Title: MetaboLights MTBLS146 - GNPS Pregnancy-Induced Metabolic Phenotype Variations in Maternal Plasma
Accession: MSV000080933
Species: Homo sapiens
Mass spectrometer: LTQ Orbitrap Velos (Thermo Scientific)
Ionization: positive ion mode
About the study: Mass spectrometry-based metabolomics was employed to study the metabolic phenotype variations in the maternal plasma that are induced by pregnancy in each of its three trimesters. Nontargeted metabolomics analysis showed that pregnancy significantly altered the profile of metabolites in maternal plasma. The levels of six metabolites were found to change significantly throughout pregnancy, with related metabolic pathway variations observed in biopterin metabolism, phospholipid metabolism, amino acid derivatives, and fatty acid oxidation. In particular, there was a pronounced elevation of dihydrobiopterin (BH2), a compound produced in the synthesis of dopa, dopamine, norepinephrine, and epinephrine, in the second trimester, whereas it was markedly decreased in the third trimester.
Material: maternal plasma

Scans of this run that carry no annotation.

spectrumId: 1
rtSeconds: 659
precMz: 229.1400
mass_to_charge: [117.107, 129.079, 147.029, 173.183, 176.169, 183.121, 187.051, 193.056, 194.164, 197.125, 199.100, 201.153, 211.119, 212.200]
intensity: [375, 2646, 3577, 320, 1351, 324, 527, 926, 2006, 1267, 527, 714, 10000, 1714]

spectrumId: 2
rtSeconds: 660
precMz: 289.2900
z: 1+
mass_to_charge: [103.132, 107.141, 173.206, 207.105, 213.224, 246.205, 248.086, 257.182, 259.287, 272.250]
intensity: [1606, 10000, 108, 128, 250, 106, 161, 644, 147, 833]

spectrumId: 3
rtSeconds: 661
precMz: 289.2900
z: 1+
mass_to_charge: [147.094, 170.032, 176.016, 190.189, 199.120, 200.200, 205.224, 213.123, 225.225, 247.224, 248.268, 252.727, 257.203, 272.139]
intensity: [1700, 861, 1300, 1935, 1508, 745, 3296, 2739, 2627, 2285, 1371, 3755, 2369, 10000]

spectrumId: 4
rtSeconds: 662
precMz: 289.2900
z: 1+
mass_to_charge: [103.101, 107.118, 186.985, 202.226, 226.284, 243.302, 247.173, 253.293, 257.162, 258.269, 260.930, 272.876]
intensity: [1527, 10000, 148, 231, 1632, 157, 113, 134, 558, 192, 151, 110]

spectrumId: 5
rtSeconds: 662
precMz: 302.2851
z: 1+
mass_to_charge: [103.103, 104.081, 131.142, 132.111, 150.096, 158.133, 173.162, 176.126, 183.147, 201.158, 202.136, 228.222, 284.267, 285.244]
intensity: [1010, 2971, 1971, 8477, 786, 1070, 1591, 841, 2252, 10000, 4414, 935, 768, 9136]

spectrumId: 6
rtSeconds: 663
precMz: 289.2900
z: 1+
mass_to_charge: [88.118, 102.142, 106.123, 107.117, 226.283]
intensity: [4167, 2148, 10000, 778, 255]

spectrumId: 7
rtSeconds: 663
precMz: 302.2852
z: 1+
mass_to_charge: [103.051, 104.106, 131.097, 132.076, 158.147, 173.091, 176.097, 183.131, 201.142, 202.149, 228.246, 246.278, 284.289, 285.267]
intensity: [1134, 3015, 2244, 8438, 1180, 1276, 811, 2195, 10000, 4170, 966, 1560, 883, 7192]

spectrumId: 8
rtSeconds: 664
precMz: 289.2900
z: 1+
mass_to_charge: [113.910, 176.179, 197.192, 202.211, 213.188, 219.104, 227.140, 245.305, 259.082, 260.282, 261.268, 272.181, 273.090, 275.310]
intensity: [786, 620, 578, 1036, 750, 543, 1355, 10000, 988, 598, 537, 1531, 1405, 623]

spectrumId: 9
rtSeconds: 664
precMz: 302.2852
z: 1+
mass_to_charge: [103.116, 104.086, 131.113, 132.102, 150.094, 158.160, 173.163, 183.143, 201.170, 202.171, 228.256, 246.298, 284.325, 285.220]
intensity: [1145, 3091, 1953, 8794, 766, 1262, 1392, 2203, 10000, 4456, 826, 1912, 1722, 6436]

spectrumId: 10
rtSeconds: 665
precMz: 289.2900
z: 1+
mass_to_charge: [88.116, 89.108, 106.120, 107.097, 244.287, 271.327]
intensity: [4156, 425, 10000, 1011, 1337, 5266]

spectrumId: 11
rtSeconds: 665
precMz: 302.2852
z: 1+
mass_to_charge: [103.083, 104.076, 131.089, 132.099, 150.179, 158.152, 176.134, 183.120, 201.128, 202.110, 228.227, 246.256, 284.331, 285.242]
intensity: [1097, 3125, 2103, 9131, 804, 1284, 1028, 1986, 10000, 4653, 942, 1676, 2216, 6216]

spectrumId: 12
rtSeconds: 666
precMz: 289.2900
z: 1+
mass_to_charge: [107.145, 118.121, 202.174, 212.936, 247.257, 257.231, 261.733, 272.219]
intensity: [10000, 469, 101, 116, 109, 434, 401, 115]
